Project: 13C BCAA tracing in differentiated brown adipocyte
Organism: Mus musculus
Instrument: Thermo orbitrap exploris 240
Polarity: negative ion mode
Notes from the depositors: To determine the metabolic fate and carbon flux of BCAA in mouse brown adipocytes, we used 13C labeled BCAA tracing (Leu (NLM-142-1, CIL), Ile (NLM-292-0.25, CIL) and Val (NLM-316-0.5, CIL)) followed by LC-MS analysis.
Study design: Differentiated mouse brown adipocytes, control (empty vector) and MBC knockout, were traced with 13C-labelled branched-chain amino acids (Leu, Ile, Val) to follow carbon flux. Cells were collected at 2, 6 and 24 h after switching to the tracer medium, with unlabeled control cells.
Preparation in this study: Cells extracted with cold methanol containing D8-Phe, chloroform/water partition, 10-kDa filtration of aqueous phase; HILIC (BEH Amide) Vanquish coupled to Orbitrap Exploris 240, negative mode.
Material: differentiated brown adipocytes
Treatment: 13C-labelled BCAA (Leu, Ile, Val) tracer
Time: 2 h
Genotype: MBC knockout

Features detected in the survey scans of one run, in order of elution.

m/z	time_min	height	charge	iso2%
434.8612	2.02	1.5e5	-	-
155.9470	2.02	1.4e5	-	-
241.2174	2.02	1.4e5	-	-
374.2447	2.02	1.3e5	-	-
201.1133	2.02	1.3e5	-	-
196.0252	2.02	1.3e5	-	-
216.1065	2.02	1.0e5	-	-
223.0824	2.02	1.0e5	-	-
227.1078	2.02	9.4e4	-	-
187.0976	2.02	9.3e4	-	-
156.9442	2.02	8.7e4	-	-
267.0544	2.02	8.6e4	-	-
197.9938	2.02	8.6e4	-	-
496.8905	2.02	8.3e4	-	-
151.0539	2.02	8.2e4	-	-
265.1482	2.02	8.2e4	-	-
146.0459	2.02	7.3e4	-	-
291.0546	2.02	7.3e4	-	-
287.1404	2.02	7.3e4	-	-
253.2175	2.02	7.2e4	-	-
309.1709	2.02	6.9e4	-	-
198.9913	2.02	6.8e4	-	-
209.0124	2.02	6.6e4	-	-
207.0816	2.02	6.6e4	-	-
245.1396	2.02	6.3e4	-	-
293.1761	2.04	6.2e5	-	-
148.0405	2.04	4.3e5	-	-
88.0040	2.04	2.7e5	-	-
297.1532	2.04	2.3e5	-	-
292.9770	2.04	1.8e5	-	-
144.0302	2.04	1.4e5	-	-
169.0619	2.04	1.1e5	-	-
209.0837	2.04	1.1e5	-	-
430.8609	2.04	1.0e5	-	-
215.0231	2.04	9.8e4	-	-
113.0357	2.04	9.2e4	-	-
151.0516	2.04	8.6e4	-	-
429.2645	2.04	8.3e4	-	-
223.0282	2.04	8.2e4	-	-
269.2125	2.04	6.7e4	-	-
398.2657	2.04	6.5e4	-	-
103.0312	2.04	6.5e4	-	-
299.2594	2.04	6.3e4	-	-
114.9341	2.04	6.1e4	-	-
253.0207	2.05	2.9e5	-	-
208.0827	2.05	2.7e5	-	-
259.9995	2.05	2.4e5	-	-
247.9995	2.05	2.3e5	-	-
151.0403	2.05	2.3e5	-	-
117.0365	2.05	1.9e5	-	-
265.0752	2.05	1.7e5	-	-
150.0561	2.05	1.4e5	-	-
292.1920	2.05	1.4e5	-	-
207.0511	2.05	1.2e5	-	-
233.0667	2.05	8.9e4	-	-
334.9023	2.05	8.5e4	-	-
342.0874	2.05	8.2e4	-	-
277.0332	2.05	7.4e4	-	-
243.0544	2.05	6.9e4	-	-
152.9863	2.05	6.6e4	-	-
150.0232	2.05	6.5e4	-	-
271.2280	2.05	6.2e4	-	-
202.0707	2.07	2.8e5	-	-
203.0743	2.07	2.8e5	-	-
267.0908	2.07	2.5e5	-	-
193.0255	2.07	1.5e5	-	-
159.1027	2.07	1.5e5	-	-
112.9993	2.07	1.4e5	-	-
295.1400	2.07	1.4e5	-	-
146.0248	2.07	1.3e5	-	-
162.0197	2.07	1.2e5	-	-
84.0091	2.07	1.1e5	-	-
227.1654	2.07	1.0e5	-	-
105.0194	2.07	9.0e4	-	-
179.0714	2.07	8.5e4	-	-
474.9085	2.07	8.5e4	-	-
191.0925	2.07	8.3e4	-	-
220.0463	2.07	8.1e4	-	-
198.0408	2.07	7.8e4	-	-
478.9344	2.07	7.4e4	-	-
236.1657	2.07	6.3e4	-	-
109.9421	2.07	6.1e4	-	-
281.1244	2.08	4.0e5	-	-
112.0234	2.08	2.6e5	-	-
226.0433	2.08	2.4e5	1	-
184.0286	2.08	2.0e5	-	-
311.0442	2.08	1.8e5	-	-
191.0799	2.08	1.7e5	-	-
223.0461	2.08	1.7e5	-	-
88.0404	2.08	1.7e5	-	-
202.0884	2.08	1.6e5	-	-
112.0153	2.08	1.5e5	-	-
294.1794	2.08	1.3e5	-	-
111.0312	2.08	1.3e5	-	-
185.1184	2.08	1.2e5	-	-
133.9959	2.08	1.1e5	-	-
275.0862	2.08	9.6e4	-	-
194.0535	2.08	9.0e4	-	-
269.2487	2.08	8.8e4	-	-
99.0200	2.08	7.6e4	-	-
